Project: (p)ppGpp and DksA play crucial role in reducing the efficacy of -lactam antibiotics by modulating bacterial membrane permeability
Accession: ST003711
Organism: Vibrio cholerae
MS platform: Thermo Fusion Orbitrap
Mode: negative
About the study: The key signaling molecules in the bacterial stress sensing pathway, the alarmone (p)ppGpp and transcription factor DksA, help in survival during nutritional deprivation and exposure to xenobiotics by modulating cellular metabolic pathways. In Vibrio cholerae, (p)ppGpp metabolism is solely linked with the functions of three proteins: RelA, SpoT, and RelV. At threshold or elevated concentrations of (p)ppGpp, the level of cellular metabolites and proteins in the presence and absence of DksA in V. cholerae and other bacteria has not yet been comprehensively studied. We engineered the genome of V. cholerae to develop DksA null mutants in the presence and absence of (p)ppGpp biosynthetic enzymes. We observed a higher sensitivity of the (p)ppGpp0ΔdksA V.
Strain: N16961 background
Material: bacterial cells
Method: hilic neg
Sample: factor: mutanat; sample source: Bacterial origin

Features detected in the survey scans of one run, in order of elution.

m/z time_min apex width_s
396.8765 7.09 6.9e3 7
314.9803 7.09 6.3e3 9
272.8745 7.09 6.2e3 7
434.8312 7.09 6.1e3 7
134.9433 7.12 5.5e4 39
672.7960 7.12 5.5e4 5
452.9015 7.12 5.5e4 7
550.8787 7.12 5.3e4 7
378.8646 7.12 5.2e4 9
280.8876 7.12 5.2e4 11
328.9006 7.12 5.0e4 7
648.8555 7.12 5.0e4 7
438.9043 7.12 4.8e4 7
476.8415 7.12 4.4e4 9
396.8940 7.12 4.0e4 7
324.9137 7.12 3.7e4 7
139.9755 7.12 3.3e4 9
384.8671 7.12 3.3e4 9
674.7939 7.12 3.0e4 5
354.9245 7.12 2.9e4 7
286.8901 7.12 2.8e4 11
688.7907 7.12 2.8e4 7
330.8982 7.12 2.6e4 7
298.9170 7.12 2.5e4 9
242.9505 7.12 2.5e4 7
492.8370 7.12 2.4e4 11
482.8442 7.12 2.4e4 9
576.8169 7.12 2.4e4 7
644.8010 7.12 2.3e4 9
546.8237 7.12 2.2e4 9
786.7676 7.12 2.1e4 7
288.8875 7.12 1.8e4 11
386.8647 7.12 1.8e4 7
380.8627 7.12 1.6e4 9
412.9076 7.12 1.6e4 7
230.9235 7.12 1.6e4 9
143.9704 7.12 1.5e4 7
478.8395 7.12 1.5e4 7
690.7890 7.12 1.5e4 7
662.7668 7.12 1.3e4 11
664.7651 7.12 1.3e4 9
772.7710 7.12 1.2e4 7
592.8117 7.12 1.0e4 7
760.7441 7.12 1.0e4 7
430.8549 7.12 7.8e3 50
528.8320 7.12 7.3e3 23
626.8088 7.12 6.5e3 11
160.9680 7.12 6.0e3 9
298.8994 7.12 5.7e3 7
762.7421 7.12 5.4e3 9
238.8770 7.12 5.4e3 9
157.0144 7.15 4.8e4 5
156.9661 7.15 4.1e4 11
157.0097 7.15 3.9e4 9
156.9727 7.15 1.9e4 7
157.0119 7.15 1.5e4 7
156.8755 7.15 1.3e4 7
241.0849 7.15 1.2e4 9
180.0877 7.15 7.1e3 16
352.2133 7.15 5.8e3 14
532.9253 7.17 3.0e4 5
582.9807 7.20 3.5e4 7
368.9769 7.23 5.6e4 10
314.9689 7.23 3.1e4 23
658.9553 7.23 2.6e4 7
232.9656 7.23 2.6e4 9
606.9993 7.23 2.5e4 7
171.0275 7.23 2.2e4 25
518.9678 7.23 1.9e4 9
260.9760 7.26 3.8e4 23
504.9713 7.26 3.5e4 9
598.9553 7.26 3.5e4 14
402.9745 7.26 2.9e4 12
600.9708 7.26 2.8e4 21
682.9736 7.26 2.8e4 18
359.9983 7.26 2.5e4 16
238.9682 7.26 2.4e4 9
748.9457 7.26 2.2e4 18
852.9515 7.26 1.7e4 19
479.9783 7.26 1.5e4 16
868.9262 7.26 1.4e4 12
282.9759 7.29 5.1e4 21
282.9579 7.29 4.9e4 21
632.9520 7.29 3.7e4 21
714.9548 7.29 3.6e4 18
647.9727 7.29 3.6e4 16
912.9521 7.29 3.4e4 16
550.9494 7.29 3.1e4 21
802.9535 7.29 2.9e4 18
639.9566 7.29 2.8e4 16
102.9566 7.29 2.8e4 25
764.9767 7.29 2.5e4 18
621.4697 7.29 2.1e4 14
316.9842 7.29 2.1e4 10
234.9812 7.29 9.8e3 12
545.9728 7.32 5.4e4 18
140.9188 7.32 5.3e4 16
141.1164 7.32 5.0e4 21
579.9667 7.32 3.9e4 16
796.9571 7.32 3.9e4 16
348.9663 7.32 3.4e4 19
266.9632 7.32 2.6e4 19
755.9540 7.32 2.6e4 14
790.0342 7.32 2.3e4 12
546.9628 7.32 1.8e4 16
567.9860 7.35 5.2e4 14
784.9747 7.35 5.0e4 14
364.9610 7.35 5.0e4 21
687.0076 7.35 4.7e4 16
688.9738 7.35 4.7e4 16
878.9601 7.35 4.6e4 14
866.9781 7.35 4.5e4 12
166.9937 7.35 4.2e4 21
874.4878 7.35 4.1e4 14
721.9595 7.35 4.0e4 18
140.9786 7.35 3.8e4 16
587.4760 7.35 3.5e4 14
595.4921 7.35 3.5e4 9
303.6106 7.35 3.5e4 18
960.9637 7.35 3.3e4 11
606.9708 7.35 3.3e4 18
446.9640 7.35 3.1e4 19
306.4456 7.35 3.1e4 16
831.0361 7.35 3.0e4 12
141.0866 7.35 3.0e4 14
920.5481 7.35 2.8e4 11
140.9725 7.35 2.8e4 18
141.0557 7.35 2.7e4 18
866.0322 7.35 2.6e4 12
534.4942 7.35 2.5e4 12
182.0128 7.35 2.5e4 21
904.9863 7.35 2.4e4 12
222.1367 7.35 2.3e4 19
386.9434 7.35 2.3e4 25
679.0098 7.35 2.2e4 9
845.4662 7.35 2.1e4 14
908.4809 7.35 1.8e4 11
695.9635 7.35 1.8e4 11
223.9087 7.35 1.8e4 19
610.9703 7.35 1.7e4 12
109.9857 7.35 1.7e4 14
141.1078 7.35 1.7e4 18
886.4675 7.35 1.6e4 12
398.9878 7.35 1.6e4 18
140.9822 7.35 1.6e4 19
140.9888 7.35 1.4e4 16
577.0098 7.38 5.6e4 18
304.9571 7.38 5.2e4 14
792.4840 7.38 4.9e4 14
825.9767 7.38 4.8e4 12
884.9570 7.38 4.7e4 18
903.5090 7.38 4.7e4 9
803.9628 7.38 4.6e4 18
198.9756 7.38 4.6e4 23
691.4923 7.38 3.9e4 14
628.4776 7.38 3.7e4 14
729.9754 7.38 3.6e4 11
140.9641 7.38 3.5e4 16
82.0032 7.38 3.2e4 18
837.9571 7.38 3.2e4 14
942.9995 7.38 3.2e4 12
830.9491 7.38 3.2e4 18
889.9946 7.38 3.1e4 11
744.4747 7.38 2.9e4 14
994.9552 7.38 2.8e4 12
770.9774 7.38 2.8e4 12
140.9744 7.38 2.8e4 18
528.9672 7.38 2.6e4 19
710.9686 7.38 2.5e4 12
872.5394 7.38 2.2e4 9
802.5172 7.38 2.2e4 7
484.9775 7.38 2.1e4 21
126.9835 7.38 2.1e4 19
223.0595 7.38 2.0e4 18
683.9829 7.38 2.0e4 12
140.9270 7.38 1.9e4 19
979.9503 7.38 1.8e4 14
140.9321 7.38 1.6e4 19
141.0425 7.38 1.6e4 21
843.0168 7.41 5.4e4 11
885.9658 7.41 5.3e4 14
140.9174 7.41 4.2e4 23
978.0029 7.41 4.0e4 11
386.9328 7.41 3.7e4 11
140.9474 7.41 3.2e4 18
222.9785 7.41 3.2e4 16
528.9853 7.41 3.1e4 18
305.0860 7.41 2.8e4 14
225.1108 7.41 2.6e4 21
691.2086 7.41 2.4e4 14
685.9765 7.41 2.3e4 12
468.9044 7.41 2.1e4 11
387.1160 7.41 2.1e4 12
628.9658 7.41 1.8e4 12
140.9627 7.41 1.7e4 21
141.0511 7.41 1.7e4 21
727.5210 7.44 5.6e4 7
194.9887 7.44 5.6e4 19
673.0284 7.44 5.5e4 16
947.0327 7.44 5.1e4 14
925.0204 7.44 5.0e4 9
802.0149 7.44 4.9e4 11
891.5285 7.44 4.8e4 7
895.9989 7.44 4.3e4 9
897.5313 7.44 4.2e4 16
996.9901 7.44 4.0e4 9
967.9687 7.44 3.9e4 12
773.4952 7.44 3.8e4 11
553.0119 7.44 3.8e4 14
907.9792 7.44 3.8e4 11
703.4728 7.44 3.5e4 11
512.9871 7.44 3.1e4 18
650.4910 7.44 3.1e4 14
756.0412 7.44 2.5e4 9
385.0087 7.44 2.4e4 14
610.9879 7.44 2.2e4 16
127.0186 7.44 1.8e4 19
577.5664 7.44 1.7e4 7
784.0298 7.47 5.3e4 14
141.1149 7.47 4.7e4 18
787.9883 7.47 4.7e4 5
676.9645 7.47 4.7e4 12
582.9802 7.47 4.3e4 5
716.9967 7.47 4.3e4 9
872.0374 7.47 4.3e4 11
732.4943 7.47 4.2e4 12
758.9683 7.47 3.8e4 12
141.0696 7.47 3.5e4 19
725.9875 7.47 3.4e4 14
942.9421 7.47 3.1e4 14
140.9657 7.47 3.1e4 19
845.9681 7.47 3.1e4 18
676.9935 7.47 3.0e4 12
609.4894 7.47 2.9e4 14
780.9802 7.47 2.7e4 9
140.8326 7.47 2.7e4 19
141.0398 7.47 2.7e4 14
763.9656 7.47 2.6e4 18
966.9601 7.47 2.6e4 16
140.9762 7.47 2.3e4 18
617.2269 7.47 1.5e4 19
430.9691 7.47 1.5e4 18
142.9959 7.50 5.8e4 35
84.9905 7.50 3.2e4 26
606.9989 7.50 2.3e4 7
140.9141 7.50 2.1e4 21
418.9744 7.50 1.9e4 5
368.9770 7.53 4.5e4 5
320.9712 7.53 4.1e4 25
232.9656 7.53 2.3e4 7
468.9459 7.53 2.0e4 5
344.9584 7.56 5.2e4 12
204.9707 7.56 3.5e4 7
286.9739 7.56 3.4e4 5
466.9540 7.56 2.1e4 9
304.9400 7.56 1.3e4 12
614.9289 7.56 1.1e4 7
352.9456 7.56 9.8e3 7
299.0063 7.56 7.1e3 23
384.9509 7.59 2.5e4 11
100.9855 7.59 2.0e4 16
302.9478 7.59 2.0e4 12
130.0872 7.59 1.8e4 7
222.9368 7.59 1.8e4 11
118.9516 7.59 1.7e4 27
566.9229 7.59 1.3e4 11
484.9198 7.59 1.3e4 11
119.9468 7.59 9.1e3 57
418.9484 7.59 8.8e3 19
532.9257 7.59 8.4e3 7
630.9026 7.59 7.5e3 11
524.9128 7.59 6.8e3 11
648.9262 7.59 6.8e3 9
664.9006 7.59 6.2e3 14
344.9320 7.59 5.8e3 14
125.0430 7.62 5.7e4 9
220.9446 7.62 3.1e4 21
207.0463 7.62 1.0e4 7
482.9280 7.62 1.0e4 21
622.9156 7.62 1.0e4 23
101.9807 7.62 9.8e3 25
248.9397 7.62 8.7e3 16
264.9535 7.62 6.2e3 14
322.9113 7.62 5.3e3 21
135.0310 7.62 5.0e3 30
524.9387 7.64 1.7e4 16
564.9314 7.64 1.1e4 14
240.9079 7.64 8.6e3 37
548.9000 7.64 7.5e3 11
622.8326 7.64 7.3e3 23
646.9342 7.64 7.2e3 12
360.9066 7.64 7.1e3 18
380.9350 7.64 6.9e3 28
622.8902 7.64 6.9e3 9
606.8587 7.64 6.4e3 9
646.8772 7.64 6.1e3 14
466.8968 7.64 6.1e3 23
638.8639 7.64 5.0e3 18
442.9355 7.67 1.7e4 27
336.9453 7.67 1.5e4 23
402.9170 7.67 1.3e4 14
400.9249 7.67 1.2e4 25
500.8938 7.67 9.8e3 23
269.2488 7.67 9.0e3 25
302.8904 7.67 7.7e3 28
378.9558 7.67 7.3e3 25
375.2485 7.67 7.1e3 126
442.9092 7.67 6.7e3 12
384.8936 7.67 6.3e3 37
540.8868 7.67 6.1e3 14
458.8836 7.67 6.1e3 27
516.9255 7.67 5.1e3 14
157.9941 7.70 5.6e4 60
320.9140 7.70 1.8e4 25
318.9218 7.70 1.6e4 37
294.8773 7.70 1.0e4 53
146.0457 7.70 9.4e3 55
498.9020 7.70 8.9e3 30
564.8737 7.70 7.0e3 27
376.8804 7.70 6.7e3 32
556.8606 7.70 6.6e3 21
278.9034 7.70 5.9e3 19
580.9052 7.70 5.5e3 32
360.9324 7.73 2.8e4 44
458.9668 7.73 1.3e4 25
418.8909 7.73 1.2e4 32
598.8713 7.73 9.4e3 34
582.8969 7.73 9.3e3 18
638.8065 7.73 7.2e3 25
574.8279 7.73 6.5e3 25
338.9427 7.73 6.1e3 27
638.8899 7.73 6.0e3 55
454.8677 7.73 5.8e3 18
312.9009 7.73 5.7e3 30
540.8296 7.73 5.6e3 27
680.8744 7.73 5.1e3 18
134.0471 7.76 4.6e4 99
134.8945 7.76 3.2e4 32
238.9108 7.76 2.2e4 42
259.0226 7.76 1.4e4 81
254.9422 7.76 1.1e4 39
434.9223 7.76 1.1e4 19
146.9659 7.76 7.3e3 25
332.0592 7.76 7.1e3 14
576.8892 7.76 5.6e3 37
535.0848 7.76 5.2e3 25
116.9284 7.79 1.8e4 182
152.0352 7.79 1.6e4 235
298.9319 7.79 9.1e3 35
180.8399 7.79 8.4e3 28
296.9528 7.79 6.8e3 27
420.8885 7.79 6.8e3 18
256.9394 7.79 5.4e3 21
458.8261 7.79 5.0e3 25
221.0668 7.79 4.9e3 19
154.0621 7.82 2.1e4 78
540.9126 7.82 1.4e4 34
516.8678 7.82 1.0e4 34
534.8395 7.82 7.2e3 103
518.8656 7.82 6.5e3 32
282.2522 7.82 6.5e3 69
478.9122 7.82 5.9e3 30
264.9136 7.82 5.7e3 62
394.8463 7.82 5.5e3 27
127.0399 7.82 5.3e3 14
410.8780 7.82 5.1e3 23
236.9186 7.85 2.4e4 117
336.8880 7.85 1.7e4 51
88.0402 7.85 1.7e4 663
352.9192 7.85 1.5e4 60
474.9408 7.85 9.1e3 66
474.8575 7.85 8.7e3 30
396.9090 7.85 8.5e3 50
232.9755 7.85 8.4e3 42
596.8793 7.85 6.2e3 28
354.9167 7.85 6.1e3 46
580.8478 7.85 5.2e3 46
196.9001 7.85 5.0e3 34
78.9589 7.88 1.6e4 96
171.0063 7.88 8.6e3 57
338.8853 7.88 7.9e3 78
436.8625 7.88 7.2e3 64
572.8347 7.88 6.1e3 48
143.9154 7.88 5.8e3 89
274.8875 7.88 5.7e3 48
294.9605 7.91 1.6e4 721
132.8677 7.91 1.1e4 108
338.9890 7.91 8.8e3 76
71.0136 7.91 8.2e3 205
400.8675 7.91 6.9e3 46
159.9922 7.91 6.0e3 382
312.8435 7.91 5.8e3 71
143.0712 7.94 3.1e4 48
614.8455 7.94 8.0e3 41
134.0174 7.94 6.2e3 126
314.8407 7.94 5.6e3 37
136.8916 7.97 1.1e4 205
128.9594 7.97 7.6e3 32
410.8202 7.97 6.7e3 92
214.8663 7.97 6.3e3 50
